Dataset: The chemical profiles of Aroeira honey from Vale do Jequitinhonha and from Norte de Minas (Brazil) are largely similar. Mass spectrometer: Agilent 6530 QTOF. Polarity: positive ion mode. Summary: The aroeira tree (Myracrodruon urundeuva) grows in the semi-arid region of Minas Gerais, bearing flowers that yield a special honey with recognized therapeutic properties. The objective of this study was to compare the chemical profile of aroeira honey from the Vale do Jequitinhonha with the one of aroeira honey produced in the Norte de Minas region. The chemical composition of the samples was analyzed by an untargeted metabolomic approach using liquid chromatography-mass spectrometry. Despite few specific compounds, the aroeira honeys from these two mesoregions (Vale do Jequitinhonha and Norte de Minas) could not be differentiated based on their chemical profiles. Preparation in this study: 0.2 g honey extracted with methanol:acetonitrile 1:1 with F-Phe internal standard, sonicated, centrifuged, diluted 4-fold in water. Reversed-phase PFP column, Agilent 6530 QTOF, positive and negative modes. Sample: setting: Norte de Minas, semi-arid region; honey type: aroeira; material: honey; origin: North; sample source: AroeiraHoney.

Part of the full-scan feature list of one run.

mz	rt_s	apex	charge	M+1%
203.097	169	1.8e3	-	-
276.144	169	1.8e3	-	-
293.068	169	1.6e3	-	-
184.031	169	1.6e3	-	-
156.959	169	1.4e3	-	-
324.015	169	1.4e3	-	-
607.118	169	1.4e3	-	-
223.056	169	1.2e3	-	-
258.067	169	1.1e3	-	-
443.044	169	1.0e3	-	-
128.986	170	3.9e3	-	-
295.063	170	3.4e3	-	-
325.022	170	3.3e3	-	-
397.095	170	3.3e3	1	17
475.074	170	3.1e3	-	-
300.977	170	2.1e3	-	-
277.086	170	2.1e3	-	-
261.034	170	1.9e3	-	-
113.021	170	1.9e3	-	-
495.078	170	1.8e3	-	-
627.120	170	1.7e3	-	-
325.072	170	1.6e3	-	-
157.048	170	1.6e3	-	-
175.021	170	1.5e3	-	-
423.061	170	1.0e3	-	-
190.090	170	2.7e3	-	-
427.075	170	2.2e3	-	-
127.018	170	1.7e3	-	-
297.077	170	1.3e3	-	-
198.112	171	3.5e3	-	-
167.026	171	2.5e3	-	-
204.980	171	2.3e3	-	-
411.093	171	1.7e3	-	-
146.108	171	1.3e3	-	-
110.047	171	2.8e3	-	-
122.096	171	2.7e3	-	-
214.042	171	1.8e3	-	-
577.133	171	1.7e3	-	-
274.092	171	1.5e3	-	-
202.964	171	1.1e3	-	-
125.070	172	3.4e3	-	-
121.030	172	2.9e3	-	-
362.595	172	1.8e3	-	-
479.047	172	1.6e3	-	-
204.086	172	1.4e3	-	-
137.019	172	1.3e3	-	-
289.005	172	1.1e3	-	-
257.056	172	1.1e3	-	-
369.078	172	9.9e2	-	-
289.140	172	1.5e3	-	-
417.048	172	1.4e3	-	-
319.063	173	4.1e3	-	-
358.132	173	2.5e3	-	-
451.030	173	2.3e3	-	-
159.025	173	1.9e3	-	-
272.566	173	1.2e3	-	-
301.048	173	1.1e3	-	-
180.974	173	1.0e3	-	-
114.948	173	4.2e3	-	-
319.100	173	3.8e3	-	-
280.062	173	3.7e3	2	30
133.049	173	3.5e3	-	-
279.040	173	2.2e3	-	-
179.055	173	2.0e3	-	-
509.148	173	1.9e3	-	-
190.031	173	1.5e3	-	-
176.967	173	1.3e3	-	-
557.150	173	1.2e3	-	-
141.055	173	1.2e3	-	-
595.094	173	1.1e3	-	-
271.059	174	2.0e3	-	-
252.956	174	1.7e3	-	-
254.994	174	1.7e3	-	-
271.084	174	1.4e3	-	-
395.026	174	1.4e3	-	-
158.081	174	4.2e3	-	-
258.133	174	2.2e3	-	-
497.053	174	1.9e3	-	-
279.069	174	1.4e3	-	-
185.005	174	1.3e3	-	-
397.123	174	1.1e3	-	-
208.037	174	9.9e2	-	-
199.035	175	3.0e3	-	-
277.089	175	2.7e3	-	-
497.058	175	2.4e3	-	-
307.015	175	1.9e3	-	-
306.154	175	1.4e3	-	-
445.087	175	1.4e3	-	-
399.079	175	1.3e3	-	-
127.072	175	1.1e3	-	-
333.080	175	2.7e3	-	-
335.131	175	1.7e3	-	-
273.062	175	1.0e3	-	-
304.102	176	1.6e3	-	-
361.109	176	1.4e3	-	-
129.012	176	9.9e2	-	-
244.117	176	1.4e3	-	-
280.138	176	1.4e3	-	-
135.043	176	1.3e3	-	-
275.127	176	1.1e3	-	-
136.990	176	1.0e3	-	-
232.128	177	2.5e3	-	-
316.995	177	2.3e3	-	-
296.124	177	2.3e3	-	-
180.066	177	1.7e3	-	-
110.068	177	1.5e3	-	-
183.046	177	1.2e3	-	-
274.090	177	1.2e3	-	-
127.093	177	9.9e2	-	-
437.055	177	2.3e3	-	-
271.080	177	1.2e3	-	-
293.044	177	1.2e3	-	-
479.049	177	1.0e3	-	-
276.077	178	2.2e3	-	-
182.082	178	1.6e3	-	-
288.144	178	1.2e3	-	-
264.995	178	1.1e3	-	-
295.008	178	1.1e3	-	-
303.066	178	1.0e3	-	-
467.130	178	9.9e2	-	-
288.105	178	1.6e3	-	-
361.073	178	1.5e3	-	-
423.113	178	1.2e3	-	-
465.119	178	1.0e3	-	-
171.113	179	3.9e3	-	-
272.965	179	2.4e3	-	-
393.100	179	2.2e3	-	-
126.055	179	1.9e3	-	-
168.958	179	1.8e3	-	-
437.125	179	1.6e3	-	-
249.035	179	1.6e3	-	-
136.075	179	1.5e3	-	-
199.018	179	1.5e3	-	-
165.020	179	1.3e3	-	-
453.031	179	1.0e3	-	-
451.142	179	4.3e3	1	23
259.079	179	3.0e3	-	-
258.132	179	1.8e3	-	-
215.015	179	1.3e3	-	-
263.060	179	1.2e3	-	-
273.057	179	1.2e3	-	-
206.044	179	1.1e3	-	-
265.023	180	4.2e3	-	-
247.078	180	2.7e3	-	-
130.992	180	2.2e3	-	-
205.029	180	1.1e3	-	-
126.970	180	1.7e3	-	-
198.049	180	1.1e3	-	-
231.047	181	2.1e3	-	-
293.052	181	1.9e3	-	-
150.078	181	1.9e3	-	-
249.006	181	1.4e3	-	-
290.159	181	1.1e3	-	-
331.011	181	1.0e3	-	-
233.032	181	3.0e3	-	-
449.072	181	1.7e3	-	-
203.104	181	1.4e3	-	-
142.946	181	1.1e3	-	-
445.086	181	1.1e3	-	-
429.090	181	1.1e3	-	-
331.098	181	9.9e2	-	-
122.969	182	1.3e3	-	-
361.079	182	1.2e3	-	-
376.162	182	1.2e3	-	-
161.025	182	1.1e3	-	-
417.045	182	1.1e3	-	-
202.107	182	1.0e3	-	-
129.102	182	1.0e3	-	-
167.028	182	1.7e3	-	-
109.944	182	1.5e3	-	-
465.122	182	1.3e3	-	-
167.032	183	1.8e3	-	-
278.125	183	1.4e3	-	-
127.075	183	1.3e3	-	-
306.088	183	1.0e3	-	-
415.075	183	2.5e3	-	-
131.932	183	1.4e3	-	-
102.128	183	1.1e3	-	-
105.034	183	1.0e3	-	-
292.142	184	2.4e3	-	-
219.019	184	1.7e3	-	-
279.159	184	1.6e3	-	-
239.015	184	1.1e3	-	-
302.085	184	1.0e3	-	-
377.105	184	3.4e3	-	-
261.094	184	3.4e3	-	-
175.019	184	1.2e3	-	-
427.076	184	1.0e3	-	-
261.096	185	4.2e3	-	-
124.039	185	4.1e3	-	-
112.077	185	3.1e3	-	-
254.995	185	1.8e3	-	-
235.010	185	1.5e3	-	-
259.039	185	1.5e3	-	-
189.009	185	1.3e3	-	-
409.127	185	1.1e3	-	-
259.079	185	9.8e2	-	-
394.170	185	2.5e3	-	-
297.242	185	1.4e3	-	-
218.102	186	2.5e3	-	-
155.021	186	2.2e3	-	-
244.941	186	1.8e3	-	-
138.965	186	1.5e3	-	-
315.157	186	1.2e3	-	-
241.944	186	1.9e3	-	-
114.056	186	1.5e3	-	-
287.196	186	1.4e3	-	-
116.930	186	1.3e3	-	-
180.977	186	1.2e3	-	-
128.106	187	2.0e3	-	-
172.060	187	1.3e3	-	-
298.115	187	2.6e3	-	-
314.084	187	2.5e3	-	-
156.101	187	2.3e3	-	-
110.069	187	1.5e3	-	-
168.065	187	1.4e3	-	-
187.059	187	1.1e3	-	-
166.960	187	1.0e3	-	-
152.058	188	4.1e3	1	17
144.981	188	1.7e3	-	-
112.956	188	1.4e3	-	-
174.038	188	3.0e3	-	-
109.051	188	2.3e3	-	-
113.023	188	1.8e3	-	-
295.033	188	1.1e3	-	-
135.029	188	1.1e3	-	-
303.122	188	1.0e3	-	-
242.064	189	1.6e3	-	-
272.966	189	1.0e3	-	-
234.135	189	3.7e3	-	-
145.007	189	2.1e3	-	-
161.063	189	2.0e3	-	-
360.167	190	1.4e3	-	-
320.172	190	1.3e3	-	-
236.150	190	1.7e3	-	-
235.012	190	1.2e3	-	-
244.943	191	1.1e3	-	-
441.801	191	1.1e3	-	-
140.959	192	1.5e3	-	-
236.095	192	4.3e3	-	-
218.138	192	4.0e3	1	21
193.928	192	1.1e3	-	-
286.090	193	1.4e3	-	-
245.121	193	1.1e3	-	-
204.980	193	1.1e3	-	-
166.957	193	1.1e3	-	-
187.021	193	1.1e3	-	-
419.314	193	9.9e2	-	-
292.147	194	1.7e3	-	-
231.086	194	1.3e3	-	-
254.992	194	1.5e3	-	-
305.120	194	1.1e3	-	-
381.086	195	2.2e3	-	-
152.070	195	2.1e3	-	-
109.943	195	1.7e3	-	-
315.155	195	1.7e3	-	-
122.965	195	1.7e3	-	-
303.153	195	1.3e3	-	-
174.112	195	3.4e3	1	21
121.029	195	3.2e3	-	-
156.102	195	2.9e3	-	-
122.097	195	2.5e3	-	-
246.134	195	2.2e3	-	-
279.158	195	1.4e3	-	-
155.017	195	1.3e3	-	-
354.144	195	1.1e3	-	-
133.007	195	1.1e3	-	-
333.079	196	2.6e3	-	-
128.985	196	2.5e3	-	-
114.997	196	1.7e3	-	-
359.096	196	1.6e3	-	-
100.956	196	1.4e3	-	-
138.090	196	1.4e3	-	-
219.137	196	1.1e3	-	-
142.993	196	1.9e3	-	-
182.993	196	1.0e3	-	-
135.004	196	1.0e3	-	-
113.964	197	2.9e3	-	-
241.944	197	1.6e3	-	-
189.010	197	1.3e3	-	-
361.110	197	4.2e3	-	-
167.029	197	1.2e3	-	-
219.047	198	2.8e3	-	-
232.131	198	2.4e3	-	-
100.931	198	1.4e3	-	-
150.057	198	1.8e3	-	-
297.242	198	1.4e3	-	-
190.143	199	4.0e3	-	-
345.060	199	2.5e3	-	-
330.088	199	2.0e3	-	-
169.013	199	1.9e3	-	-
316.996	199	1.6e3	-	-
263.077	199	1.3e3	-	-
104.009	199	1.1e3	-	-
273.095	199	1.3e3	-	-
290.160	199	1.2e3	-	-
234.989	199	1.1e3	-	-
259.079	200	2.9e3	-	-
199.058	200	2.4e3	-	-
142.086	200	1.8e3	-	-
215.022	200	1.3e3	-	-
305.124	200	1.3e3	-	-
203.140	200	1.0e3	-	-
140.961	200	1.5e3	-	-
173.008	200	1.2e3	-	-
271.080	201	1.9e3	-	-
184.096	201	1.8e3	-	-
230.104	201	1.8e3	-	-
112.956	201	1.4e3	-	-
145.011	201	1.4e3	-	-
279.040	201	1.2e3	-	-
166.961	201	1.1e3	-	-
141.003	201	9.8e2	-	-
140.986	201	1.9e3	-	-
442.192	202	3.8e3	-	-
319.100	202	3.6e3	-	-
186.113	202	3.5e3	-	-
424.182	202	1.6e3	-	-
200.128	202	1.6e3	-	-
333.113	202	1.6e3	-	-
258.133	202	1.5e3	-	-
169.009	202	1.4e3	-	-
123.045	202	1.3e3	-	-
100.075	202	1.3e3	-	-
182.996	202	1.3e3	-	-
112.992	202	1.3e3	-	-
330.156	202	1.3e3	-	-
187.060	202	1.2e3	-	-
348.096	202	1.2e3	-	-
294.101	202	4.1e3	-	-
360.164	202	4.0e3	1	32
437.126	202	3.5e3	-	-
144.065	202	3.5e3	-	-
307.081	202	3.3e3	-	-
390.136	202	3.3e3	-	-
320.170	202	3.3e3	-	-
377.103	202	3.2e3	-	-
130.085	202	2.9e3	-	-
451.143	202	2.8e3	-	-
256.155	202	2.7e3	-	-
361.076	202	2.5e3	-	-
398.200	202	2.4e3	-	-
342.155	202	2.4e3	-	-
174.969	202	2.1e3	-	-
160.133	202	1.9e3	-	-
318.155	202	1.9e3	-	-
465.121	202	1.8e3	-	-
293.054	202	1.8e3	-	-
491.136	202	1.8e3	-	-
288.144	202	1.7e3	-	-
344.134	202	1.5e3	-	-
509.150	202	1.4e3	-	-
182.081	202	1.4e3	-	-
423.091	202	1.4e3	-	-
252.108	202	1.4e3	-	-
348.163	202	1.2e3	-	-
305.119	202	1.2e3	-	-
436.186	202	1.1e3	-	-
230.138	202	1.1e3	-	-
130.122	202	1.1e3	-	-
332.134	202	1.0e3	-	-
331.098	203	3.5e3	-	-
399.139	203	3.4e3	-	-
274.129	203	3.1e3	-	-
378.176	203	3.0e3	-	-
342.152	203	2.9e3	-	-
256.153	203	2.4e3	-	-
282.121	203	2.2e3	-	-
196.097	203	2.2e3	-	-
192.064	203	2.0e3	-	-
202.107	203	1.8e3	-	-
143.030	203	1.6e3	-	-
108.045	203	1.6e3	-	-
405.130	203	1.4e3	-	-
142.051	203	1.4e3	-	-
256.120	203	1.3e3	-	-
114.970	203	1.3e3	-	-
306.156	203	1.2e3	-	-
315.152	203	1.0e3	-	-
114.055	203	3.6e3	-	-
276.087	203	1.2e3	-	-
381.095	203	1.2e3	-	-
123.048	203	1.1e3	-	-
205.065	203	9.8e2	-	-
286.091	204	1.0e3	-	-
174.991	204	2.4e3	-	-
152.071	204	2.1e3	-	-
214.108	204	1.2e3	-	-
216.978	204	1.1e3	-	-
212.092	204	1.0e3	-	-
160.108	204	9.9e2	-	-
142.906	205	1.1e3	-	-
345.060	205	2.9e3	-	-
240.123	205	2.2e3	-	-
102.128	205	2.0e3	-	-
161.059	207	2.5e3	-	-
275.112	207	1.0e3	-	-
107.050	207	1.0e3	-	-
140.107	207	3.3e3	1	16
122.097	207	3.2e3	-	-
